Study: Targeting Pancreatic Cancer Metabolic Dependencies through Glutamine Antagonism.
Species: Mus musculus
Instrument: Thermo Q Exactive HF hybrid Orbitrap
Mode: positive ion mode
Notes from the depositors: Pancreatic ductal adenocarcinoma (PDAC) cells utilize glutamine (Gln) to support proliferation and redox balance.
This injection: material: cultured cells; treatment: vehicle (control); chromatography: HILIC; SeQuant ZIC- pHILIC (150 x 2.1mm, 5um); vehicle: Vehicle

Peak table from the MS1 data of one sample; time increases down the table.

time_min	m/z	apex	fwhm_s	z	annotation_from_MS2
2.27	383.2166	2.7e5	134	-
2.27	802.6656	2.5e5	15	1
2.27	311.2573	2.5e5	14	1
2.30	760.5835	2.2e7	22	1	PC 34:1, C42H82NO8P [M+H]+
2.30	746.6044	1.4e7	19	1
2.30	703.5733	2.2e6	21	1
2.30	814.6301	1.7e6	21	1	PC 38:2, C46H88NO8P [M+H]+
2.30	720.5886	1.5e6	17	1
2.30	772.5837	6.4e5	32	-
2.30	692.5575	6.3e5	21	1
2.30	774.5980	4.4e5	21	1
2.30	796.6189	4.1e5	21	1
2.30	800.6500	3.9e5	15	1
2.33	786.5994	2.0e7	33	1	PC 36:2, C44H84NO8P [M+H]+
2.33	758.5684	1.4e7	33	1
2.33	732.5526	1.3e7	32	1
2.33	772.6199	6.6e6	21	1	PC O-36:2, C44H86NO7P [M+H]+
2.33	718.5732	4.7e6	21	1	PC O-32:1, C40H80NO7P [M+H]+
2.33	744.5889	4.0e6	21	1
2.33	184.0731	3.7e6	39	1
2.33	784.5833	2.0e6	35	1
2.33	706.5368	1.6e6	28	1	PC 30:0, C38H76NO8P [M+H]+
2.33	770.6043	1.2e6	21	1
2.33	812.6142	7.4e5	23	1
2.33	756.5524	7.2e5	31	1
2.33	808.5828	7.1e5	35	1
2.33	504.3222	6.8e5	14	1
2.33	768.5880	6.8e5	21	1
2.33	716.5571	6.3e5	23	1
2.33	369.3508	4.8e5	20	1
2.33	678.5052	4.6e5	21	1
2.33	124.9998	4.0e5	30	-
2.33	701.5570	3.8e5	33	1
2.33	690.5411	3.7e5	30	1
2.33	121.9134	2.9e5	17	-
2.33	798.6346	2.7e5	19	1
2.36	391.2835	7.7e6	13	1
2.36	730.5367	2.5e6	30	1
2.36	704.5210	2.1e6	30	1	PC 30:1, C38H74NO8P [M+H]+
2.36	746.5692	6.8e5	22	1
2.36	782.5675	6.7e5	33	1
2.36	308.0430	4.6e5	26	1
2.36	794.6035	4.3e5	35	1
2.36	744.5537	4.1e5	39	1
2.36	718.5375	3.6e5	43	1
2.36	742.5729	3.5e5	28	1
2.36	832.5820	2.5e5	22	1
2.39	436.3986	1.3e6	28	1
2.39	472.1118	8.2e5	24	1
2.39	810.5987	6.4e5	35	1
2.39	279.1585	3.6e5	17	-
2.39	773.5878	3.3e5	35	-
2.39	663.4521	2.6e5	23	1
2.43	338.3411	1.2e7	31	1
2.43	434.3831	1.9e6	29	-
2.43	419.3720	1.5e6	31	1
2.43	401.3405	5.4e5	29	1
2.43	324.3254	4.1e5	28	-
2.43	452.3207	3.7e5	25	1
2.43	724.5262	3.1e5	46	1
2.46	336.3254	7.7e5	29	1
2.49	417.3566	2.1e6	29	1
2.49	312.3254	9.2e5	29	1
2.49	352.3201	2.9e5	28	-
2.52	408.3676	3.8e6	32	1
2.52	284.2943	1.9e6	31	1
2.52	392.3443	1.1e6	32	-
2.52	435.3863	4.7e5	29	-
2.52	389.3253	3.7e5	30	-
2.52	310.3098	3.2e5	40	1
2.60	393.2853	7.3e6	28	1
2.62	391.3411	6.2e6	32	-
2.62	376.2588	4.9e6	28	1
2.62	363.3096	5.9e5	31	1
2.62	406.3518	4.0e5	31	-
2.62	343.3200	3.2e5	31	-
2.62	380.3361	2.9e5	31	-
2.68	413.3228	4.6e5	42	1
2.71	98.9845	2.8e5	49	-
2.71	121.0285	2.6e5	17	-
2.74	149.0232	2.1e7	18	1
2.74	177.0544	7.7e6	17	1
2.74	223.0962	2.2e6	15	1
2.74	190.0497	1.4e6	15	1
2.76	130.1590	4.0e5	16	-
2.81	523.3576	4.8e5	39	-
2.81	508.3748	3.4e5	43	-
2.84	158.1538	5.2e5	13	-
2.84	524.3700	4.4e5	45	-
2.84	193.1586	3.4e5	22	1
2.84	211.1692	2.7e5	23	1
2.86	309.2265	4.0e5	14	1
2.88	228.1956	5.3e6	24	1
2.88	522.3543	1.8e6	36	-	LPC 18:1, C26H52NO7P [M+H]+
2.88	335.2114	1.8e6	13	1
2.88	331.2043	1.6e6	13	1
2.88	276.1382	7.6e5	12	1
2.88	272.1310	7.4e5	11	1
2.90	214.1798	4.1e5	20	1
2.90	207.1590	3.6e5	12	-
2.92	482.3593	5.5e5	37	1
2.92	95.0859	2.6e5	32	-
2.94	496.3385	1.4e6	36	1	LPC 16:0, C24H50NO7P [M+H]+
2.94	279.0928	4.1e5	20	1
2.96	251.1849	5.0e5	11	1
2.96	494.3226	4.7e5	33	1
2.96	149.0595	2.9e5	11	-
3.02	216.1956	9.9e5	12	1
3.04	171.1490	6.1e5	12	1
3.04	183.1015	4.0e5	11	1
3.07	198.1851	4.2e5	14	-
3.09	226.1799	4.3e6	11	1
3.09	244.1905	1.7e6	11	1
3.15	193.1434	2.6e5	15	-
3.17	168.0688	1.3e6	13	-
3.19	344.2272	4.9e5	11	1
3.24	156.1382	2.0e6	10	1
3.24	283.1745	1.2e6	9	1
3.24	300.2011	1.2e6	9	1
3.24	212.1641	4.3e5	9	1
3.24	282.2785	4.0e5	57	-
3.29	239.1485	2.6e6	7	1
3.29	167.1065	6.5e5	9	-
3.29	256.1749	2.8e5	7	-
3.32	198.1487	5.8e5	6	-
3.32	192.1593	2.7e5	11	-
3.34	195.1225	7.6e5	17	1
3.34	250.9874	2.8e5	11	-
3.38	300.2891	6.7e5	45	-
3.42	214.0905	2.1e6	68	1
3.42	300.9916	1.1e6	29	-
3.46	213.0980	3.4e6	73	1
3.51	114.0915	2.0e6	20	1
3.56	234.0767	1.0e6	51	-
3.56	262.0463	2.8e5	32	1
3.58	186.1236	3.8e5	109	1
3.65	181.0259	3.2e5	14	-
3.79	167.9934	6.9e6	15	1
3.81	270.9414	4.0e5	16	1
3.88	151.0963	2.9e5	23	-
3.88	100.0760	2.7e5	38	-
3.92	183.9884	5.5e5	12	1
4.08	178.0289	4.3e5	27	-
4.10	174.0218	3.4e5	30	1
4.10	235.9126	2.5e5	149	-
4.33	79.0218	7.6e6	18	1
4.33	123.0798	1.0e6	8	-
4.33	123.1046	3.4e5	9	-
4.35	121.9298	2.7e5	8	-
4.38	123.0303	1.4e6	7	1
4.38	121.8851	3.2e5	21	-
4.38	78.0314	2.6e5	9	-
4.38	121.9065	2.6e5	16	-
4.40	80.0500	1.8e6	20	1
4.40	121.9070	3.9e5	9	-
4.40	78.0091	2.9e5	7	-
4.40	123.3525	2.8e5	17	-
4.43	123.0553	3.5e8	20	1
4.43	96.0448	5.0e5	21	-
4.43	78.0090	2.7e5	13	-
4.45	124.0524	2.6e6	20	1
4.45	79.0420	4.9e5	6	-
4.45	123.0060	4.2e5	14	-
4.47	119.0605	1.4e6	19	1
4.47	123.0304	1.3e6	12	-
4.47	121.9088	3.3e5	8	-
4.47	122.7328	3.3e5	19	-
4.47	121.9317	3.0e5	7	-
4.47	123.3792	3.0e5	17	-
4.47	121.8867	2.8e5	6	-
4.50	123.0799	1.3e6	7	1
4.50	123.0313	1.0e6	9	-
4.52	123.1045	3.7e5	11	-
4.52	122.7592	3.3e5	15	-
4.52	121.9292	2.9e5	11	-
4.52	78.0325	2.5e5	10	-
4.54	123.0807	1.0e6	5	1
4.56	121.9072	2.8e5	11	-
4.61	78.0317	2.9e5	15	-
4.63	167.0925	2.6e6	21	1
4.63	123.0801	7.1e5	5	-
4.65	109.0762	4.7e5	28	-
4.67	123.0806	3.2e5	8	-
4.76	250.0930	3.5e5	21	-
4.85	170.1174	5.6e5	33	-
4.89	180.0445	2.2e6	32	1
4.89	211.0978	1.7e6	24	-
4.91	176.0374	2.0e6	32	1
4.91	130.0863	2.6e5	19	-
4.98	233.9145	2.6e5	217	-
5.10	92.0374	4.1e5	502	1
5.19	152.0705	6.7e5	17	1
5.21	170.0809	4.1e6	19	1
5.30	271.0741	7.6e5	27	1
5.37	213.0980	3.0e6	51	-
5.41	150.0548	9.1e5	17	1
5.41	168.0655	8.9e5	17	1
5.44	140.1432	1.0e6	32	-
5.44	229.1544	4.1e5	36	1
5.52	213.0980	3.1e6	8	-
5.85	268.1035	1.5e6	20	1
6.05	138.0340	1.1e6	20	-
6.05	134.0270	1.0e6	20	1
6.05	88.0221	4.7e5	21	-
6.05	150.1123	3.2e5	8	1
6.07	137.0650	9.9e5	6	-
6.10	91.0258	4.1e5	20	-
6.12	213.0979	3.6e6	37	-
6.14	150.1123	2.8e5	9	-
6.16	223.9494	8.9e5	82	-
6.18	220.1176	2.7e6	24	1
6.21	136.0617	2.9e7	18	1
6.21	137.0587	4.1e5	14	-
6.27	138.1276	4.9e5	28	1
6.31	225.9477	2.7e5	96	-
6.47	114.0664	7.8e5	18	1
6.51	90.0554	2.6e5	18	-
6.53	213.0979	4.1e6	24	-
6.53	112.1123	6.6e5	8	-
6.63	171.1126	2.3e6	274	-
6.66	235.0799	3.0e5	32	1
6.71	113.0347	1.6e6	18	1
6.75	234.0766	5.9e6	72	-
6.81	213.0980	5.1e6	47	-
6.81	118.0652	7.0e5	16	1
6.81	121.9077	2.9e5	18	-
6.83	176.1132	3.0e7	18	1
6.83	166.0860	2.9e7	17	1
6.83	120.0808	2.4e7	17	1
6.83	129.1046	2.0e7	17	-
6.83	103.0545	2.0e6	16	1
6.83	175.1100	1.9e6	16	-
6.83	111.0812	1.8e6	16	-
6.83	128.1013	1.3e6	15	-
6.83	124.0853	3.8e5	15	-
6.83	137.0164	3.4e5	4	-
6.90	302.1238	1.1e6	12	1
6.90	121.9065	2.6e5	7	-
6.92	312.1510	1.2e6	13	1
6.92	137.0746	7.0e5	8	1
6.94	137.0161	7.6e5	9	-
6.94	160.0309	2.9e5	18	-
6.98	137.0456	2.1e8	21	1
6.98	138.0428	3.3e6	19	1
6.98	110.0351	5.3e5	18	1
7.01	159.0275	9.1e6	22	-
7.01	295.0654	9.6e5	15	1
7.01	175.0016	7.1e5	19	1
7.01	119.0353	5.3e5	18	-
7.05	137.0166	7.7e5	12	-
7.05	273.0833	4.0e5	14	1
7.09	137.0751	5.9e5	6	-
7.19	188.1280	3.4e5	17	1
7.22	268.1397	3.5e5	11	-
7.31	139.0978	2.5e6	19	1
7.31	445.1632	4.8e5	46	1
7.35	209.0922	3.2e5	17	-
7.37	132.1019	2.5e7	18	1
7.37	250.0505	8.1e5	26	1
7.39	87.1003	4.7e5	18	-
7.43	214.0983	4.8e5	123	-
7.43	138.1156	4.6e5	15	-
7.47	212.0386	2.6e5	16	-
7.52	291.0693	6.0e6	38	1
7.52	214.0905	3.5e6	129	-
7.52	204.1228	2.0e6	16	1
7.52	307.0430	1.4e6	37	1
7.52	502.1559	5.6e5	37	1
7.52	359.1023	3.6e5	23	-
7.56	137.0742	4.4e5	10	-
7.58	121.9078	2.5e5	9	-
7.65	212.0949	7.5e7	338	1	C7H18NO4S+
7.65	559.1492	2.7e6	26	1	C20H24N8NaO10+
7.65	137.0172	7.8e5	4	1
7.65	121.9062	2.9e5	7	-
7.65	121.8845	2.6e5	7	-
7.67	110.0351	8.9e5	18	1
7.67	373.2122	3.7e5	18	2
7.67	131.0530	3.6e5	7	-
7.70	269.0875	2.5e7	21	1
7.70	537.1673	2.3e6	17	1	C20H25N8O10+
7.70	162.0759	1.5e6	14	1
7.70	745.4179	5.0e5	26	1
7.70	212.1502	2.5e5	37	-
7.72	137.0457	2.3e8	22	1
7.72	130.0499	9.9e6	17	1
7.72	138.0428	3.4e6	21	1
7.72	119.0353	5.9e5	20	-
7.76	84.0450	1.5e6	18	1
7.76	137.0163	8.4e5	12	-
7.76	121.8851	2.7e5	6	-
7.76	137.1039	2.6e5	6	-
7.78	137.0758	3.1e5	17	-
7.80	133.1052	1.2e6	17	1
7.80	137.0175	5.9e5	8	-
7.82	139.1189	2.0e7	18	-
7.82	86.0970	1.3e7	18	1
7.82	92.1107	1.2e7	18	1
7.82	91.1074	3.4e5	17	-
7.82	121.9082	2.7e5	21	-
7.84	118.0864	1.3e6	14	1
7.86	138.1155	4.0e5	17	-
7.97	168.0688	4.2e5	32	-
7.97	212.0392	2.5e5	30	1
7.99	417.2441	9.9e5	17	1
8.09	104.0532	1.8e6	17	-
8.11	156.0720	2.9e7	18	1
8.11	150.0582	1.7e7	17	1
8.11	133.0318	6.7e6	17	1
8.11	88.0762	3.8e5	15	-
8.11	107.0657	3.6e5	15	-
8.11	140.0443	3.1e5	15	-
8.11	102.0553	2.5e5	17	-
8.14	188.0704	3.3e6	18	1
8.14	109.0636	3.0e6	16	-
8.14	155.0688	1.1e6	15	-
8.14	91.0402	2.7e5	15	-
8.16	205.0970	1.8e6	18	1	C11H13N2O2+
8.20	148.0604	3.0e5	16	-
8.33	139.0501	4.5e5	12	-
8.38	138.0548	4.5e5	18	1
8.40	186.0761	3.2e5	16	1
8.42	204.0866	8.2e5	17	1
8.44	112.0508	1.8e7	20	1
8.44	244.0925	5.3e6	18	1
8.44	487.1775	3.4e6	14	1
8.44	266.0744	2.5e6	18	1
8.44	455.1794	8.8e5	20	1
8.50	477.1613	6.5e5	20	-
8.50	157.0607	5.2e5	16	-
8.53	144.0655	3.7e5	16	-
8.68	187.1076	1.7e6	19	1
8.70	234.0768	7.9e6	67	1
8.70	213.0980	4.6e6	23	-
8.70	250.0506	1.4e6	55	-
8.70	445.1636	6.9e5	58	-
8.70	104.0710	5.9e5	69	-
8.72	174.0385	3.3e6	15	1
8.74	152.0566	1.5e7	40	1
8.76	190.0124	3.9e5	14	-
8.80	217.1179	3.3e5	22	-
8.85	257.0738	3.5e5	15	-
8.92	213.0979	5.4e6	15	-
8.92	166.0722	2.2e6	17	1
8.98	72.0815	9.5e6	16	1
9.01	118.0864	2.0e7	16	1
9.01	124.1001	1.4e7	16	-
9.01	77.0919	7.1e6	14	-
9.01	123.0968	3.2e5	13	-
9.03	213.0980	5.7e6	16	-
9.03	310.1750	6.5e5	25	1
9.09	306.0801	4.0e6	21	1	C10H13N5NaO5+
9.09	322.0537	6.7e5	22	1
9.11	284.0983	7.6e6	16	1	C10H14N5O5+
9.11	589.1705	3.5e5	16	1
9.11	517.1668	3.4e5	21	-
9.11	116.0479	2.7e5	6	-
9.13	137.0456	7.6e5	5	-
9.18	130.1322	3.4e5	8	-
9.20	130.1311	3.3e5	7	-
9.20	130.1852	3.3e5	4	-
9.20	122.0592	3.2e5	6	-
9.20	122.1083	3.0e5	6	-
9.20	121.9083	2.5e5	9	-
9.23	121.0813	2.3e6	17	-
9.23	198.0887	4.5e5	14	-
9.23	117.0677	3.4e5	13	-
9.25	116.0708	1.4e8	17	1
9.25	122.0845	9.3e7	17	1
9.25	70.0658	1.2e7	16	1
9.25	75.0762	7.2e6	17	-
9.27	327.1572	3.5e5	21	1
9.29	116.0936	6.2e5	17	1
9.29	130.1854	6.1e5	5	-
9.29	121.0876	4.3e5	17	-
9.31	130.1865	6.1e5	4	-
9.31	121.9073	2.7e5	5	-
9.33	130.1319	8.5e5	7	-
9.41	130.1865	7.8e5	5	-
9.41	130.1329	6.1e5	27	-
9.46	130.1590	2.1e8	35	1
9.50	130.1858	8.9e5	9	1
9.55	182.0810	1.5e7	17	1	C9H12NO3+
9.55	136.0756	5.3e6	16	1	C8H10NO+
9.55	165.0545	4.2e6	16	1
9.55	123.0441	1.9e6	16	1
9.55	119.0493	9.2e5	16	1
9.55	147.0439	8.3e5	15	1
9.55	91.0547	6.4e5	16	-
9.55	131.1564	5.1e5	27	-
9.55	121.9066	2.6e5	9	-
9.57	192.1081	1.5e7	17	-
9.57	145.0994	4.7e6	16	-
9.57	130.0683	7.3e5	15	-
9.57	191.1048	5.4e5	16	-
9.57	130.1873	3.2e5	5	-
9.57	95.0496	2.5e5	17	-
9.59	174.0846	3.8e6	17	-
9.59	127.0761	8.9e5	15	-
9.59	130.1319	8.4e5	18	1
